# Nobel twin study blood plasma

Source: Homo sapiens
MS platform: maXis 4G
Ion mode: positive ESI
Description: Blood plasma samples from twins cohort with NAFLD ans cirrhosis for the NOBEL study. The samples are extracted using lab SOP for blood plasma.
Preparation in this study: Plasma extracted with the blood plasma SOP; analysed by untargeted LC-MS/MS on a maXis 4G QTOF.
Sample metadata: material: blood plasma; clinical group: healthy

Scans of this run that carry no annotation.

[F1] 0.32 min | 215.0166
|m/z (Th)|rel_int|
|:-:|:-:|
|215.017|1000|
|127.035|191|
|154.087|105|
|128.986|64|
|113.021|58|
|157.048|56|
|132.103|37|
|86.096|31|
|154.039|30|
|113.963|30|
|197.008|28|
|138.052|27|
|184.981|26|
|188.022|26|
|199.053|26|
|213.005|23|
|148.051|20|
|126.986|19|
|144.994|19|
|200.076|19|
|170.037|18|
|174.991|17|
|176.065|16|
|156.065|9|

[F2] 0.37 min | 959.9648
|m/z (Th)|rel_int|
|:-:|:-:|
|959.964|1000|
|922.023|352|
|104.108|312|
|540.636|228|
|759.345|223|
|193.061|218|
|271.973|218|
|321.929|208|
|436.914|203|
|198.962|193|
|822.547|188|
|410.851|183|
|280.108|178|
|430.833|178|
|534.757|178|
|810.626|178|
|958.017|178|
|267.063|168|
|338.899|168|
|390.954|168|
|835.899|168|
|179.977|163|
|231.971|163|
|444.964|163|
|704.514|163|
|709.863|163|
|865.740|163|
|214.003|158|
|489.078|158|
|166.033|153|
|553.341|153|
|704.963|153|
|203.057|149|
|314.914|149|
|339.949|149|
|446.986|149|

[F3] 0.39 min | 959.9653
|m/z (Th)|rel_int|
|:-:|:-:|
|959.961|1000|
|922.005|555|
|203.048|240|
|176.066|232|
|267.054|197|
|177.067|189|
|164.021|165|
|338.918|165|
|365.008|165|
|507.955|165|
|96.921|161|
|659.855|161|
|570.878|157|
|333.182|154|
|351.967|154|
|221.068|150|
|393.016|150|
|691.142|150|
|794.318|150|
|172.036|146|
|192.034|138|
|442.980|138|
|495.763|138|
|416.887|134|
|659.987|134|
|788.003|134|
|189.040|130|
|304.202|130|
|789.974|130|
|229.913|126|
|247.929|126|
|535.030|126|
|550.792|126|
|563.905|126|
|722.418|126|
|786.480|126|

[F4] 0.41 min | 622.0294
|m/z (Th)|rel_int|
|:-:|:-:|
|622.030|1000|
|540.009|131|
|558.023|59|
|285.956|58|
|248.981|53|
|477.987|47|
|227.928|38|
|269.934|38|
|475.990|37|
|309.950|36|
|331.964|33|
|266.927|31|
|413.986|31|
|439.034|31|
|393.941|30|
|374.967|29|
|280.964|28|
|134.100|28|
|135.007|28|
|393.979|28|
|246.919|27|
|234.993|26|
|311.955|26|
|140.905|25|
|456.000|23|
|577.995|23|
|267.941|22|
|125.995|21|
|247.927|21|
|249.927|21|
|258.970|21|
|267.990|21|
|203.059|21|
|245.931|21|
|327.966|21|
|349.967|20|

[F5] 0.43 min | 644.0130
|m/z (Th)|rel_int|
|:-:|:-:|
|644.013|1000|
|270.953|234|
|234.982|222|
|403.003|215|
|213.003|120|
|178.073|113|
|460.963|100|
|354.082|97|
|271.966|95|
|472.982|95|
|150.022|93|
|182.075|88|
|267.003|88|
|371.078|88|
|543.050|86|
|611.993|83|
|378.013|81|
|204.971|79|
|228.051|79|
|262.939|79|
|314.913|79|
|323.880|79|
|480.023|76|
|309.150|72|
|359.047|72|
|397.057|72|
|452.110|72|
|204.065|69|
|288.032|69|
|421.962|69|
|462.822|69|
|335.038|67|
|414.880|67|
|418.083|67|
|226.046|65|
|361.044|65|

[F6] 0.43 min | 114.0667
|m/z (Th)|rel_int|
|:-:|:-:|
|114.066|1000|
|113.027|185|
|113.090|83|
|113.964|83|
|114.043|77|
|113.059|68|

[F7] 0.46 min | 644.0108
|m/z (Th)|rel_int|
|:-:|:-:|
|644.014|1000|
|362.055|143|
|203.051|136|
|290.129|105|
|403.922|105|
|238.951|100|
|234.976|98|
|254.954|95|
|192.945|93|
|338.047|93|
|170.048|90|
|246.962|90|
|362.894|90|
|448.071|88|
|169.098|86|
|182.891|86|
|221.022|86|
|436.928|83|
|264.931|81|
|341.965|81|
|227.039|79|
|603.974|79|
|387.867|76|
|174.014|71|
|476.725|71|
|210.052|69|
|557.072|69|
|197.954|62|
|270.951|62|
|420.022|62|
|425.988|62|
|613.163|62|
|334.090|60|
|96.921|57|
|187.055|57|
|267.060|57|

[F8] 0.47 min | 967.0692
|m/z (Th)|rel_int|
|:-:|:-:|
|922.010|1000|
|204.064|106|
|923.015|106|
|565.972|96|
|203.051|79|
|330.969|75|
|229.927|68|
|924.011|62|
|152.033|55|
|812.467|55|
|677.986|54|
|789.982|54|
|817.957|54|
|356.067|52|
|451.936|52|
|345.971|51|
|445.013|51|
|104.102|50|
|250.914|50|
|566.081|50|
|168.006|48|
|212.261|48|
|465.934|48|
|746.293|48|
|330.038|47|
|585.895|47|
|219.028|45|
|297.927|45|
|342.833|45|
|375.956|45|
|457.916|45|
|233.096|44|
|299.923|44|
|454.933|44|
|232.930|41|
|175.104|40|

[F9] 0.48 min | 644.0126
|m/z (Th)|rel_int|
|:-:|:-:|
|644.010|1000|
|164.921|365|
|222.033|182|
|464.824|164|
|165.920|142|
|267.068|142|
|353.138|139|
|298.122|131|
|603.024|131|
|281.097|120|
|286.924|120|
|476.014|120|
|527.024|120|
|294.895|117|
|392.983|117|
|523.099|117|
|320.899|113|
|182.076|109|
|226.051|109|
|630.849|109|
|176.068|106|
|323.138|106|
|340.959|106|
|385.044|106|
|253.030|102|
|346.967|102|
|634.749|99|
|481.934|91|
|278.093|88|
|268.073|84|
|276.925|84|
|381.932|84|
|581.008|84|
|265.910|80|
|404.011|80|
|618.077|80|

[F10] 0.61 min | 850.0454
|m/z (Th)|rel_int|
|:-:|:-:|
|808.003|1000|
|808.999|197|
|299.913|128|
|319.928|120|
|483.120|105|
|583.966|105|
|183.952|102|
|470.866|97|
|677.978|97|
|436.936|92|
|451.949|90|
|459.039|90|
|164.994|87|
|104.106|84|
|366.991|84|
|502.033|84|
|210.050|79|
|444.947|77|
|638.973|77|
|159.988|74|
|318.947|74|
|809.533|74|
|815.984|74|
|602.674|72|
|675.975|72|
|497.760|69|
|543.952|69|
|188.058|66|
|227.930|66|
|543.906|66|
|551.998|64|
|812.896|64|
|359.897|61|
|375.861|61|
|674.680|61|
|808.941|61|

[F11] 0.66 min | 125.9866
|m/z (Th)|rel_int|
|:-:|:-:|
|84.959|1000|
|79.053|101|
|81.069|98|
|106.992|80|
|125.986|71|
|81.043|39|

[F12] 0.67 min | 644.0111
|m/z (Th)|rel_int|
|:-:|:-:|
|644.012|1000|
|387.969|166|
|450.846|151|
|589.137|147|
|351.996|140|
|449.904|140|
|486.956|140|
|497.196|140|
|196.934|136|
|318.774|132|
|415.088|121|
|495.082|121|
|550.363|121|
|314.322|113|
|256.873|109|
|258.805|109|
|253.131|106|
|171.005|98|
|553.014|98|
|329.136|94|
|569.959|91|
|444.874|83|
|396.066|64|

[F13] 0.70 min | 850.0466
|m/z (Th)|rel_int|
|:-:|:-:|
|807.998|1000|
|203.059|153|
|850.035|119|
|809.988|75|
|285.024|63|
|675.969|59|
|809.012|59|
|425.875|55|
|480.051|55|
|231.071|52|
|566.922|52|
|356.053|51|
|226.913|50|
|173.994|47|
|451.006|47|
|167.091|46|
|174.962|46|
|154.997|44|
|558.582|44|
|319.928|43|
|344.694|43|
|503.928|43|
|563.956|43|
|583.971|43|
|695.988|43|
|732.264|43|
|236.956|42|
|244.115|42|
|125.991|40|
|254.978|40|
|340.016|40|
|628.880|40|
|811.033|40|
|242.869|39|
|243.953|36|
|227.921|35|

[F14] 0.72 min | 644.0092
|m/z (Th)|rel_int|
|:-:|:-:|
|644.012|1000|
|400.037|167|
|115.040|160|
|499.985|160|
|534.112|152|
|334.103|130|
|424.714|130|
|465.382|126|
|196.983|123|
|349.037|119|
|445.040|119|
|182.010|115|
|425.997|112|
|518.985|112|
|546.171|112|
|597.028|112|
|279.921|108|
|484.200|108|
|234.970|93|
|531.775|93|
|393.026|89|
|317.974|86|
|278.968|82|
|460.881|82|
|254.983|78|
|503.113|78|
|441.312|74|
|595.929|71|
|615.166|71|

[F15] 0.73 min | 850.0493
|m/z (Th)|rel_int|
|:-:|:-:|
|808.001|1000|
|850.056|138|
|809.003|130|
|319.935|101|
|203.050|95|
|810.004|74|
|299.930|59|
|391.860|59|
|226.025|58|
|596.012|58|
|226.069|53|
|227.931|53|
|458.487|53|
|554.301|53|
|173.087|50|
|303.948|50|
|175.988|49|
|637.873|49|
|631.930|47|
|167.938|46|
|210.051|46|
|246.931|45|
|727.786|45|
|810.986|45|
|381.117|44|
|563.963|44|
|227.118|42|
|267.935|42|
|391.086|42|
|189.073|41|
|204.058|41|
|245.937|41|
|236.965|40|
|325.000|38|
|411.951|38|
|431.943|38|

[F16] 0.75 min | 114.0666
|m/z (Th)|rel_int|
|:-:|:-:|
|114.067|1000|
|86.072|185|
|83.049|146|

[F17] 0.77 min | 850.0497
|m/z (Th)|rel_int|
|:-:|:-:|
|808.006|1000|
|850.039|246|
|809.004|108|
|319.933|101|
|320.912|69|
|248.913|64|
|663.837|62|
|200.965|61|
|228.913|58|
|416.819|58|
|761.868|58|
|225.930|57|
|182.090|56|
|243.948|54|
|673.445|51|
|697.979|51|
|523.001|49|
|216.996|47|
|227.927|47|
|245.939|47|
|193.092|46|
|442.009|46|
|486.720|46|
|601.991|46|
|452.929|44|
|644.050|43|
|735.821|43|
|564.956|40|
|655.980|40|
|540.060|39|
|175.991|38|
|203.056|38|
|359.950|38|
|194.959|36|
|598.860|36|
|98.024|35|

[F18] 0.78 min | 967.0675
|m/z (Th)|rel_int|
|:-:|:-:|
|922.014|1000|
|923.007|315|
|188.068|176|
|320.019|127|
|275.909|122|
|708.066|117|
|129.002|112|
|476.753|102|
|506.094|92|
|225.044|89|
|247.926|89|
|474.938|89|
|683.880|89|
|922.128|89|
|754.790|86|
|289.954|84|
|319.935|84|
|226.920|81|
|339.933|81|
|433.938|81|
|741.703|81|
|227.048|79|
|526.870|79|
|299.822|76|
|457.946|76|
|590.874|76|
|734.995|76|
|924.024|74|
|655.966|71|
|677.988|71|
|735.156|71|
|412.954|69|
|790.817|69|
|849.849|64|
|543.139|61|
|587.788|61|

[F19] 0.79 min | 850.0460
|m/z (Th)|rel_int|
|:-:|:-:|
|808.000|1000|
|850.044|182|
|228.912|141|
|675.977|105|
|809.017|76|
|435.415|69|
|581.967|68|
|225.934|66|
|707.018|65|
|329.972|63|
|715.531|63|
|681.021|62|
|520.888|61|
|166.032|56|
|671.820|56|
|338.882|55|
|552.613|55|
|742.443|55|
|734.312|53|
|543.973|52|
|739.012|52|
|664.982|50|
|165.941|49|
|246.913|49|
|254.977|48|
|442.995|48|
|679.447|48|
|727.015|46|
|233.084|42|
|748.036|42|
|408.042|40|
|587.935|40|
|314.035|36|
|429.956|36|
|297.938|35|
|480.003|35|

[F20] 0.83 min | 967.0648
|m/z (Th)|rel_int|
|:-:|:-:|
|922.009|1000|
|789.989|241|
|657.480|115|
|769.993|115|
|277.922|113|
|450.914|113|
|656.764|110|
|725.198|110|
|188.068|105|
|204.089|100|
|677.973|100|
|421.054|95|
|603.431|95|
|461.922|90|
|203.053|87|
|570.907|85|
|247.930|82|
|735.757|82|
|706.695|79|
|256.915|77|
|278.959|77|
|922.995|77|
|604.022|74|
|391.093|69|
|606.849|69|
|826.999|69|
|360.913|67|
|377.887|67|
|432.953|67|
|658.983|67|
|210.050|64|
|402.884|64|
|552.948|64|
|599.794|64|
|655.921|62|
|818.892|59|

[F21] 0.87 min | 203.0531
|m/z (Th)|rel_int|
|:-:|:-:|
|159.969|1000|
|84.959|723|
|141.960|484|
|203.056|348|
|150.959|232|
|143.003|229|
|113.960|226|
|132.975|200|
|118.941|197|
|136.949|165|
|162.033|161|
|133.098|145|
|119.056|142|
|161.976|129|
|176.986|129|
|97.964|126|
|179.012|126|
|160.965|123|
|114.966|116|
|119.944|113|
|128.052|113|
|163.023|113|
|181.040|113|
|185.120|97|
|186.959|87|
|186.886|84|
|201.162|84|
|132.944|81|
|161.090|81|
|177.976|81|
|130.965|61|
|100.930|58|
|102.967|48|
|184.961|48|

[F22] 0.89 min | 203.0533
|m/z (Th)|rel_int|
|:-:|:-:|
|118.944|1000|
|203.052|954|
|141.957|941|
|97.968|671|
|113.963|527|
|84.961|473|
|178.999|409|
|159.971|375|
|162.016|350|
|155.972|266|
|163.029|245|
|136.955|224|
|88.934|173|
|160.966|169|
|177.979|169|
|184.118|169|
|151.002|152|
|146.070|148|
|157.134|143|
|95.083|139|
|148.959|139|
|119.846|135|
|143.112|135|
|98.973|131|
|181.039|114|
|142.045|110|
|169.085|105|
|112.954|97|
|142.960|97|
|100.933|84|
|125.991|84|
|143.017|84|
|128.938|80|

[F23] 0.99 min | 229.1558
|m/z (Th)|rel_int|
|:-:|:-:|
|229.154|1000|
|142.086|236|
|161.013|163|
|84.959|148|
|209.036|100|
|190.977|90|
|85.029|85|
|126.017|83|
|160.991|80|
|132.957|75|
|85.100|65|
|204.903|65|
|141.057|63|

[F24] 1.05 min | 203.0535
|m/z (Th)|rel_int|
|:-:|:-:|
|159.971|1000|
|118.944|795|
|141.960|689|
|136.953|658|
|84.959|370|
|163.032|323|
|145.020|240|
|142.027|232|
|186.986|224|
|150.974|205|
|160.967|193|
|142.972|185|
|177.986|173|
|203.057|173|
|160.985|150|
|113.962|146|
|159.934|146|
|128.000|142|
|144.988|138|
|178.994|138|
|161.971|134|
|112.954|130|
|132.945|130|
|75.945|126|
|142.995|126|
|158.025|126|
|178.942|122|
|163.941|118|
|178.979|118|
|74.973|114|
|155.997|114|
|148.977|110|
|161.008|110|
|197.011|110|
|131.978|106|
|181.036|106|

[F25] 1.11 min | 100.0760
|m/z (Th)|rel_int|
|:-:|:-:|
|100.076|1000|
|100.038|114|
|99.065|103|

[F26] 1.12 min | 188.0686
|m/z (Th)|rel_int|
|:-:|:-:|
|188.070|1000|
|146.967|290|
|144.960|280|
|148.024|255|
|163.967|205|
|99.951|200|
|181.951|200|
|102.972|185|
|138.061|185|
|140.949|170|
|146.060|170|
|137.961|165|
|143.007|165|
|163.941|155|
|141.969|150|
|84.959|145|
|112.956|140|
|161.011|135|
|129.988|115|
|134.964|115|
|145.923|100|
|150.976|75|

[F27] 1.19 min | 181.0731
|m/z (Th)|rel_int|
|:-:|:-:|
|159.970|1000|
|181.076|991|
|141.958|722|
|138.067|342|
|97.966|250|
|155.055|247|
|113.964|180|
|84.960|165|
|121.031|127|
|110.106|114|
|131.004|111|
|157.972|111|
|88.956|108|
|109.028|108|
|152.953|108|
|93.995|104|
|163.024|104|
|158.069|95|
|90.953|89|
|100.933|89|
|106.940|89|
|132.950|85|
|153.091|85|
|137.086|82|
|139.114|79|
|99.947|73|
|126.938|70|
|146.982|57|

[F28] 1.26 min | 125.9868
|m/z (Th)|rel_int|
|:-:|:-:|
|84.960|1000|
|116.933|84|
|93.038|82|
|82.053|80|
|78.036|78|
|106.943|78|
|108.044|69|
|80.039|39|

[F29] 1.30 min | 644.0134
|m/z (Th)|rel_int|
|:-:|:-:|
|644.009|1000|
|393.018|177|
|446.285|160|
|260.968|156|
|485.013|156|
|512.991|152|
|376.896|139|
|354.974|135|
|365.015|131|
|535.803|122|
|394.921|110|
|542.138|110|
|378.949|101|
|534.843|101|
|279.781|93|
|364.938|93|
|559.259|93|
|476.446|89|
|523.117|89|
|482.003|80|
|552.957|76|
|281.023|55|

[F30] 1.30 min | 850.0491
|m/z (Th)|rel_int|
|:-:|:-:|
|808.006|1000|
|850.048|407|
|809.005|341|
|245.933|186|
|807.907|138|
|461.061|136|
|358.930|116|
|114.022|104|
|443.040|102|
|185.010|99|
|431.951|99|
|164.963|97|
|212.913|94|
|572.359|92|
|203.058|90|
|297.938|87|
|290.940|85|
|574.936|85|
|718.811|82|
|246.995|80|
|353.901|80|
|320.942|77|
|513.112|75|
|80.949|73|
|223.094|73|
|163.039|70|
|180.964|68|
|182.973|65|
|225.930|65|
|447.926|65|
|208.935|61|
|675.986|61|
|431.826|58|
|584.934|58|
|664.842|56|
|451.959|53|

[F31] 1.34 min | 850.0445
|m/z (Th)|rel_int|
|:-:|:-:|
|808.007|1000|
|850.044|291|
|809.015|247|
|194.984|102|
|809.997|95|
|452.430|91|
|594.040|87|
|504.265|85|
|246.915|83|
|575.896|79|
|697.002|79|
|104.108|77|
|115.030|75|
|250.926|75|
|335.997|75|
|167.936|73|
|247.008|73|
|530.553|73|
|406.453|71|
|304.915|68|
|357.224|66|
|391.940|66|
|244.039|64|
|700.730|64|
|296.091|62|
|521.945|62|
|248.912|60|
|807.156|60|
|245.099|56|
|574.017|56|
|600.761|56|
|693.921|56|
|442.009|54|
|681.944|54|
|381.765|52|
|674.887|52|

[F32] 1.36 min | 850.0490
|m/z (Th)|rel_int|
|:-:|:-:|
|808.000|1000|
|809.005|231|
|810.008|112|
|850.044|110|
|299.932|96|
|535.346|85|
|167.935|83|
|179.979|80|
|655.965|73|
|357.931|72|
|305.954|69|
|424.486|67|
|502.354|67|
|635.782|67|
|418.045|65|
|294.986|59|
|568.907|56|
|227.925|54|
|606.010|54|
|362.940|53|
|337.942|51|
|276.932|49|
|423.908|49|
|460.988|49|
|486.889|49|
|452.259|48|
|475.267|48|
|603.917|48|
|807.713|48|
|245.939|45|
|421.977|45|
|675.969|45|
|755.804|45|
|236.955|40|
|510.207|40|
|543.956|40|

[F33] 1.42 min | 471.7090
|m/z (Th)|rel_int|
|:-:|:-:|
|217.084|1000|
|110.070|543|
|245.079|533|
|253.096|257|
|462.952|237|
|157.060|225|
|155.080|185|
|102.056|180|
|225.099|163|
|461.274|156|
|439.439|143|
|324.132|136|
|218.087|128|
|316.113|128|
|356.178|128|
|103.058|126|
|306.111|123|
|183.075|121|
|171.080|119|
|407.171|119|
|452.704|111|
|132.043|104|
|192.027|104|
|209.061|104|
|233.134|104|
|361.247|104|
|371.118|104|
|388.932|101|
|129.065|99|
|136.042|99|
|434.211|99|
|84.047|96|
|158.065|96|
|170.080|96|
|155.055|94|
|438.945|94|

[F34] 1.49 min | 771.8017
|m/z (Th)|rel_int|
|:-:|:-:|
|771.802|1000|
|258.012|250|
|176.093|235|
|227.071|214|
|271.090|181|
|608.058|181|
|155.082|170|
|185.092|167|
|485.089|152|
|397.473|149|
|268.980|145|
|422.146|138|
|618.604|138|
|352.732|134|
|456.173|134|
|698.973|134|
|235.929|130|
|338.134|130|
|560.101|130|
|423.142|127|
|537.804|127|
|146.060|123|
|754.289|123|
|477.029|120|
|558.035|120|
|575.090|120|
|580.091|120|
|631.274|120|
|237.947|116|
|260.014|116|
|322.904|116|
|484.026|116|
|541.509|116|
|593.190|116|
|240.021|112|
|463.113|112|

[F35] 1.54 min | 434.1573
|m/z (Th)|rel_int|
|:-:|:-:|
|184.053|1000|
|434.160|863|
|186.051|301|
|200.049|280|
|182.039|219|
|360.084|204|
|205.097|165|
|432.143|151|
|146.058|137|
|132.055|136|
|188.072|133|
|187.048|122|
|227.080|113|
|416.146|104|
|148.074|102|
|131.049|94|
|361.091|94|
|214.055|80|
|256.114|80|
|201.051|76|
|362.084|75|
|167.019|70|
|169.030|70|
|378.083|69|
|206.095|61|
|202.040|59|
|259.128|56|
|254.125|54|
|153.008|51|
|215.090|51|
|96.007|50|
|127.029|47|
|334.158|47|
|432.024|47|
|238.953|46|
|376.083|46|

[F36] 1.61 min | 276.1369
|m/z (Th)|rel_int|
|:-:|:-:|
|276.137|1000|
|100.112|659|
|184.054|163|
|132.056|76|
|220.074|59|
|101.115|26|
|148.077|23|
|186.051|23|
|131.048|22|
|167.028|17|
|141.011|16|
|157.008|16|
|185.057|15|
|133.054|14|
|149.085|14|
|143.024|12|
|168.025|12|
|169.026|12|
|149.063|11|
|221.077|10|
|214.037|10|
|188.071|9|
|258.125|9|
|159.000|8|
|185.032|8|
|224.158|8|
|113.025|8|
|131.076|7|

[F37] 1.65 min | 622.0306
|m/z (Th)|rel_int|
|:-:|:-:|
|622.029|1000|
|477.988|103|
|540.006|74|
|290.930|68|
|351.960|61|
|475.999|52|
|393.016|47|
|558.013|47|
|267.944|46|
|332.944|46|
|289.944|39|
|594.298|39|
|221.936|35|
|437.011|31|
|227.811|31|
|254.923|30|
|126.055|30|
|413.978|30|
|576.299|28|
|188.959|27|
|341.102|26|
|411.979|26|
|455.985|26|
|464.442|26|
|227.076|26|
|329.965|26|
|435.971|26|
|179.153|25|
|188.071|25|
|212.915|25|
|478.998|24|
|200.017|23|
|227.144|23|
|243.935|23|
|274.935|23|
|350.967|23|

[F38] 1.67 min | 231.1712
|m/z (Th)|rel_int|
|:-:|:-:|
|141.012|1000|
|132.103|883|
|172.083|628|
|172.047|575|
|188.126|553|
|84.963|532|
|113.014|511|
|185.078|479|
|195.129|436|
|142.012|425|
|185.161|415|
|177.092|404|
|143.997|383|
|143.012|341|
|171.125|341|
|162.975|319|
|108.092|298|
|171.013|298|
|190.972|277|
|103.059|234|
|169.004|202|
|189.069|170|

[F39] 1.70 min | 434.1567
|m/z (Th)|rel_int|
|:-:|:-:|
|184.053|1000|
|200.048|580|
|434.156|571|
|432.145|456|
|182.037|453|
|186.051|422|
|147.068|268|
|202.045|214|
|146.064|211|
|256.114|210|
|201.052|164|
|360.085|151|
|378.080|148|
|183.043|144|
|167.026|120|
|185.058|89|
|376.082|88|
|132.057|87|
|362.080|79|
|155.027|67|
|183.018|59|
|203.050|55|
|131.051|50|
|258.111|49|
|141.016|35|
|148.074|33|
|417.150|31|
|416.154|30|
|380.095|27|
|148.046|27|
|257.115|25|
|404.955|25|
|140.068|24|
|242.117|23|
|418.140|23|
|189.061|22|

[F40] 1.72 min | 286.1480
|m/z (Th)|rel_int|
|:-:|:-:|
|286.149|1000|
|194.064|715|
|212.075|534|
|230.087|260|
|197.051|231|
|198.054|91|
|131.049|75|
|213.078|60|
|138.016|54|
|177.038|48|
|118.064|34|
|179.039|33|
|195.068|31|
|178.041|30|
|268.138|27|
|269.147|27|
|231.091|26|
|148.073|26|
|161.081|25|
|149.042|25|
|132.054|23|
|103.053|23|
|271.126|22|
|120.058|21|
|147.068|21|
|139.023|19|
|133.069|18|
|120.084|18|
|214.078|17|
|151.021|15|
|165.023|15|
|199.051|15|
|181.083|15|
|127.152|14|
|246.990|14|
|214.211|14|
